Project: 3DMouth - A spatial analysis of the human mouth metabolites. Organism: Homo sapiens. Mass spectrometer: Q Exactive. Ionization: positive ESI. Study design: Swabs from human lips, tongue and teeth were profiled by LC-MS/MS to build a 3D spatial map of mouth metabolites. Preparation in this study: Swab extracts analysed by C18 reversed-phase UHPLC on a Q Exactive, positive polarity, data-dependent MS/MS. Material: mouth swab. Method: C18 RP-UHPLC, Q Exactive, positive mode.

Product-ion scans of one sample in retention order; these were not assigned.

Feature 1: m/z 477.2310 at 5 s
m/z, RelativeIntensity
83.0502, 43
94.8885, 44
111.0456, 199
155.0703, 1000
156.0753, 67
173.0833, 412
204.0932, 41
217.1099, 193
233.0149, 43
261.1371, 48
317.7684, 47
326.8162, 43
389.1868, 183

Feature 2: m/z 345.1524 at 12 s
m/z, RelativeIntensity
91.9278, 52
115.1097, 46
115.8737, 43
155.0724, 246
173.0831, 203
217.1095, 64
322.8674, 171
345.1513, 1000

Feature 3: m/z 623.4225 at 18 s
m/z, RelativeIntensity
114.0915, 168
158.1174, 580
159.1209, 50
289.2116, 1000
290.2148, 186

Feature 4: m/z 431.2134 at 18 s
m/z, RelativeIntensity
114.0915, 103
155.0701, 115
158.1174, 199
176.1279, 1000
177.1314, 107
202.1435, 412
203.1469, 50
289.2115, 130
300.1200, 67
431.2140, 125

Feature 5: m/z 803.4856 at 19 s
m/z, RelativeIntensity
158.1174, 121
176.1280, 1000
177.1315, 85
202.1436, 239
289.2116, 212
333.2379, 99

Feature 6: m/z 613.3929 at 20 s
m/z, RelativeIntensity
114.0915, 253
158.1173, 811
159.1208, 64
289.2116, 1000
290.2148, 152

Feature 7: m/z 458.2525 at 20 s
m/z, RelativeIntensity
114.0915, 366
132.1018, 100
158.1174, 1000
159.1207, 93
176.1279, 537
177.1313, 53
202.1434, 532
203.1470, 65
283.1316, 47
289.2115, 700
290.2148, 128
327.1577, 717
328.1611, 122
458.2522, 947

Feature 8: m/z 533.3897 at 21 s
m/z, RelativeIntensity
114.0915, 1000
115.0948, 63
158.1174, 561
159.1208, 52
245.1855, 341
246.1890, 47
289.2116, 693
290.2148, 130

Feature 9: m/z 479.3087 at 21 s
m/z, RelativeIntensity
114.0915, 46
158.1174, 125
176.1280, 1000
177.1315, 85
202.1436, 230
289.2118, 68

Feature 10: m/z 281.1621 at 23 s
m/z, RelativeIntensity
114.0915, 571
158.1174, 150
245.1856, 1000
246.1888, 141

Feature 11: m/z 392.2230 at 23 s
m/z, RelativeIntensity
114.0915, 157
149.0232, 624
150.0265, 108
158.1174, 268
167.0336, 56
176.1279, 1000
177.1314, 98
202.1435, 244
217.1001, 53
261.1263, 215
289.2116, 143
392.2208, 98

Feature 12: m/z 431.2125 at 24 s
m/z, RelativeIntensity
111.0442, 82
114.0915, 180
155.0701, 609
158.1174, 346
173.0807, 125
176.1279, 1000
177.1315, 100
202.1435, 446
203.1468, 53
217.1068, 90
220.1540, 149
289.2116, 206
300.1145, 106
351.2487, 49
389.1804, 48
431.2082, 278

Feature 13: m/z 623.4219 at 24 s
m/z, RelativeIntensity
114.0915, 209
158.1174, 658
159.1210, 60
289.2117, 1000
290.2151, 167

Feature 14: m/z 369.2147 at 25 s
m/z, RelativeIntensity
114.0915, 162
158.1174, 328
176.1279, 790
177.1314, 63
194.0941, 103
202.1435, 249
238.1201, 1000
239.1234, 137
240.1169, 250
245.1855, 81
289.2116, 281
290.2145, 43
369.2145, 214

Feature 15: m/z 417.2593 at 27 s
m/z, RelativeIntensity
111.0443, 64
114.0916, 484
155.0701, 86
158.1175, 1000
159.1210, 100
167.1228, 597
173.0808, 463
417.2592, 405

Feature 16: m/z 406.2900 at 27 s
m/z, RelativeIntensity
114.0916, 275
158.1175, 841
159.1211, 81
289.2118, 1000
290.2151, 191
330.8461, 65

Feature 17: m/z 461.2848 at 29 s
m/z, RelativeIntensity
114.0916, 442
136.0636, 48
155.0701, 180
158.1174, 1000
159.1210, 105
167.1228, 44
173.0809, 62
176.1281, 74
202.1435, 111
217.1068, 271
289.2112, 68
329.1443, 55
461.2853, 301

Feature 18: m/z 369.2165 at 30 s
m/z, RelativeIntensity
114.0915, 239
158.1175, 433
176.1279, 797
177.1313, 64
194.0943, 101
202.1437, 249
238.1201, 1000
239.1232, 145
240.1171, 268
289.2117, 305
290.2154, 57
369.2158, 234

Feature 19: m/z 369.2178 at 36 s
m/z, RelativeIntensity
114.0916, 282
125.0170, 59
158.1174, 513
176.1280, 780
177.1314, 63
194.0941, 114
202.1436, 213
238.1201, 1000
239.1273, 138
240.1212, 234
289.2117, 289
290.2192, 44
369.2175, 226

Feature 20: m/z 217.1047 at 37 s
m/z, RelativeIntensity
111.0443, 43
114.0915, 351
115.0949, 25
129.0546, 15
155.0701, 74
158.1174, 23
173.0807, 52
193.0970, 66
217.1045, 1000

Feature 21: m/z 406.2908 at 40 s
m/z, RelativeIntensity
114.0916, 276
158.1174, 742
159.1208, 84
289.2117, 1000
290.2148, 210

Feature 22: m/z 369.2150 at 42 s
m/z, RelativeIntensity
114.0915, 203
158.1174, 355
176.1279, 784
177.1315, 68
194.0971, 81
197.0285, 130
202.1436, 267
238.1200, 1000
239.1233, 113
240.1169, 243
241.0224, 43
249.0604, 51
289.2114, 295
290.2144, 49
293.0495, 89
369.2159, 278

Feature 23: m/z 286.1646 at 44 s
m/z, RelativeIntensity
112.0774, 140
114.0931, 1000
115.0966, 69
155.0725, 92
156.1043, 114
156.1771, 109
158.1200, 252
171.9843, 43
245.9867, 94
263.9924, 66
267.1702, 73

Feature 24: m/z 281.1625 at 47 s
m/z, RelativeIntensity
114.0915, 533
158.1175, 147
216.0081, 49
219.0759, 60
245.1856, 1000
246.1888, 147
259.9978, 229

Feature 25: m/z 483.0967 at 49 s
m/z, RelativeIntensity
176.1283, 42
183.0130, 337
208.9924, 78
227.0063, 42
229.0344, 78
247.0441, 44
249.0598, 760
250.0617, 163
251.0625, 52
275.0390, 416
276.0409, 98
292.0558, 40
293.0495, 1000
294.0515, 231
295.0538, 49
311.0602, 111
337.0390, 309
338.0410, 71
355.0499, 498
356.0521, 124

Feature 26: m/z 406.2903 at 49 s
m/z, RelativeIntensity
114.0929, 267
155.0722, 44
158.1174, 825
159.1208, 82
289.2116, 1000
290.2148, 171
389.1795, 62

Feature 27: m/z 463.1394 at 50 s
m/z, RelativeIntensity
114.0929, 59
158.1198, 82
207.0475, 76
229.1051, 122
255.0563, 43
255.0802, 830
256.0881, 105
273.0959, 605
274.0992, 85
316.0951, 95
317.0877, 1000
318.0909, 155

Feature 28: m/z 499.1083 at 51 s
m/z, RelativeIntensity
114.0925, 42
158.1191, 43
167.1251, 167
176.1308, 45
206.9972, 67
225.0044, 502
226.0106, 44
231.0891, 49
243.0192, 209
289.2169, 50
353.0516, 1000
354.0541, 160
371.0583, 111
373.0471, 63

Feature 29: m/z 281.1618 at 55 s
m/z, RelativeIntensity
89.0602, 40
114.0916, 526
158.1174, 140
193.0972, 56
216.0118, 55
219.0762, 100
245.1856, 1000
246.1893, 129
259.9980, 309

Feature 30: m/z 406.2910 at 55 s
m/z, RelativeIntensity
114.0915, 255
155.0701, 79
158.1175, 805
159.1209, 70
289.2117, 1000
290.2152, 187
389.1797, 73

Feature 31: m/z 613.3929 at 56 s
m/z, RelativeIntensity
114.0929, 268
158.1174, 870
159.1230, 75
289.2117, 1000
290.2147, 124

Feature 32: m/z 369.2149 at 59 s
m/z, RelativeIntensity
114.0929, 210
158.1198, 352
176.1281, 848
177.1317, 78
194.0941, 128
197.0313, 46
202.1437, 249
238.0980, 61
238.1202, 1000
239.1276, 136
240.1171, 275
289.2118, 346
290.2174, 42
369.2148, 257

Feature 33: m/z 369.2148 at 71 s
m/z, RelativeIntensity
114.0917, 205
158.1176, 270
176.1280, 766
177.1331, 47
194.0969, 104
202.1468, 218
238.0980, 60
238.1201, 1000
239.1234, 128
240.1172, 277
289.2122, 270
369.2147, 232

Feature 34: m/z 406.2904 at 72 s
m/z, RelativeIntensity
114.0916, 274
155.0701, 49
158.1175, 775
159.1209, 85
289.2117, 1000
290.2151, 193
389.1796, 58

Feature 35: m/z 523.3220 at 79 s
m/z, RelativeIntensity
114.0929, 79
158.1197, 127
176.1280, 1000
177.1339, 108
202.1434, 167

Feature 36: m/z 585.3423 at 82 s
m/z, RelativeIntensity
114.0915, 351
123.0934, 91
158.1174, 1000
159.1232, 76
193.1002, 224
219.0762, 337
220.0831, 77
245.1895, 111
341.1596, 421
342.1697, 96
585.3385, 303

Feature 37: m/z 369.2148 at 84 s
m/z, RelativeIntensity
114.0915, 196
147.0934, 86
158.1174, 321
176.1279, 836
177.1337, 69
194.0972, 82
202.1435, 273
238.1202, 1000
239.1271, 128
240.1173, 275
289.2118, 325
369.2150, 201

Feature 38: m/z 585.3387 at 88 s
m/z, RelativeIntensity
114.0915, 340
123.0933, 112
149.0724, 41
158.1174, 1000
159.1212, 76
193.0971, 178
219.0761, 297
245.1897, 57
341.1604, 397
342.1691, 69
585.3389, 340

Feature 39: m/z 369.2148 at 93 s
m/z, RelativeIntensity
114.0915, 223
158.1176, 364
176.1279, 839
194.0975, 138
202.1469, 212
238.1202, 1000
239.1273, 176
240.1218, 201
289.2117, 295
327.0954, 89
369.2132, 209

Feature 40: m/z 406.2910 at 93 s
m/z, RelativeIntensity
114.0916, 250
155.0725, 90
158.1196, 759
159.1236, 58
289.2116, 1000
290.2147, 186
389.1803, 93

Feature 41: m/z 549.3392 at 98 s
m/z, RelativeIntensity
114.0916, 426
158.1175, 1000
159.1210, 87
549.3389, 394

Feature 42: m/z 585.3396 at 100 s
m/z, RelativeIntensity
114.0916, 383
123.0919, 112
149.0712, 64
158.1175, 1000
159.1212, 84
193.1001, 193
219.0762, 335
220.0835, 42
245.1862, 60
341.1604, 489
342.1640, 116
585.3384, 345

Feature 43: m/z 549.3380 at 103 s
m/z, RelativeIntensity
114.0916, 416
158.1174, 1000
159.1210, 95
549.3379, 357

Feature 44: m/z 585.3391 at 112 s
m/z, RelativeIntensity
114.0915, 379
123.0917, 103
149.0708, 84
158.1174, 1000
159.1208, 94
193.0969, 217
219.0761, 290
220.0794, 42
245.1856, 69
341.1602, 406
342.1633, 97
585.3387, 281

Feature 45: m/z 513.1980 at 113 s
m/z, RelativeIntensity
151.0340, 174
173.0184, 55
257.0498, 170
257.0987, 125
259.0755, 47
279.0811, 1000
280.0844, 131
385.0970, 47

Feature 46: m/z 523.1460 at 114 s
m/z, RelativeIntensity
178.9999, 244
271.0257, 146
288.0284, 200
289.0361, 1000
290.0390, 166
291.0379, 68
306.0386, 50

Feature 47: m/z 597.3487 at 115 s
m/z, RelativeIntensity
114.0929, 378
158.1174, 1000
159.1208, 93
175.0503, 40
193.0603, 49
193.1001, 48
219.0761, 327
237.0867, 232
238.0901, 44
245.1855, 93
277.1228, 70
353.1699, 124
597.3488, 425

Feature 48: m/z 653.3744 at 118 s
m/z, RelativeIntensity
114.0915, 384
155.0701, 84
158.1174, 1000
159.1208, 85
173.0814, 47
175.0863, 279
193.0970, 60
409.1964, 52
653.3744, 289

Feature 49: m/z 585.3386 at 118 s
m/z, RelativeIntensity
114.0915, 385
123.0917, 94
149.0708, 85
158.1175, 1000
159.1208, 90
193.0970, 203
219.0762, 306
245.1857, 67
341.1604, 422
342.1633, 106
585.3384, 309

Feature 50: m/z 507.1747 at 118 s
m/z, RelativeIntensity
114.0916, 147
163.0275, 221
181.0382, 73
273.0640, 1000
274.0669, 139
291.0747, 427
292.0777, 53

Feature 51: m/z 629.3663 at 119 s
m/z, RelativeIntensity
114.0929, 364
149.0710, 47
158.1174, 1000
159.1209, 94
167.1204, 76
193.0970, 521
194.1035, 61
219.0764, 111
245.1897, 68
385.1863, 222
386.1906, 52
629.3654, 317

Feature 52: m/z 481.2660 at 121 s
m/z, RelativeIntensity
114.0915, 411
158.1174, 1000
159.1209, 96
193.0970, 251
237.0644, 48
237.0867, 861
238.0939, 93
245.1859, 105
481.2661, 299

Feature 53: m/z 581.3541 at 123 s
m/z, RelativeIntensity
114.0915, 388
158.1174, 1000
159.1210, 95
175.0499, 47
193.0607, 95
193.0968, 65
219.0762, 85
237.0867, 712
238.0899, 105
245.1854, 113
319.1649, 63
337.1750, 63
581.3538, 422

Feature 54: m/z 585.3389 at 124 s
m/z, RelativeIntensity
114.0916, 344
123.0918, 87
149.0709, 89
158.1175, 1000
159.1210, 84
193.0970, 214
219.0763, 271
245.1855, 62
341.1605, 424
342.1636, 98
585.3389, 286

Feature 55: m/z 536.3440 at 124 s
m/z, RelativeIntensity
114.0915, 339
158.1174, 1000
159.1208, 90
219.0762, 877
220.0794, 123
245.1858, 70
292.1651, 398
293.1684, 71
536.3437, 370

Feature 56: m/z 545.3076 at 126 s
m/z, RelativeIntensity
83.0860, 172
149.0708, 166
167.0814, 1000
168.0849, 89
249.1594, 160

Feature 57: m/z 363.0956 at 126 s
m/z, RelativeIntensity
119.0017, 51
145.0168, 45
163.0276, 491
181.0381, 140
255.0537, 57
273.0641, 1000
274.0674, 146
291.0746, 392
292.0779, 55
317.0902, 178

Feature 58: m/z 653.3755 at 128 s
m/z, RelativeIntensity
114.0915, 398
155.0701, 76
158.1174, 1000
159.1210, 83
173.0809, 54
175.0864, 317
193.0971, 50
409.1962, 58
653.3746, 312

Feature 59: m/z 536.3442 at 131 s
m/z, RelativeIntensity
114.0915, 369
158.1175, 1000
159.1210, 96
219.0762, 921
220.0796, 128
245.1855, 73
292.1651, 375
293.1683, 78
536.3436, 356

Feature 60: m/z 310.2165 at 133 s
m/z, RelativeIntensity
75.1003, 66
87.0446, 56
89.0602, 43
100.0759, 90
114.0917, 58
167.0814, 83
175.0849, 47
211.1069, 48
219.1124, 141
237.1230, 703
238.1264, 123
248.1391, 85
265.1655, 1000
266.1683, 177

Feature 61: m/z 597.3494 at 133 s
m/z, RelativeIntensity
114.0915, 370
158.1174, 1000
159.1208, 91
193.0603, 42
219.0761, 289
237.0866, 191
245.1855, 94
277.1178, 87
353.1699, 221
354.1731, 50
597.3488, 301

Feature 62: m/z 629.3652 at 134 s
m/z, RelativeIntensity
114.0916, 364
149.0710, 48
158.1174, 1000
159.1210, 106
167.1178, 70
193.0970, 535
194.1001, 65
219.0764, 94
245.1853, 62
349.1735, 45
385.1868, 213
386.1903, 57
629.3646, 315

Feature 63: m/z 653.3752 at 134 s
m/z, RelativeIntensity
114.0915, 382
155.0701, 61
158.1174, 1000
159.1210, 77
173.0808, 47
175.0864, 307
193.0967, 45
409.1961, 65
653.3746, 322
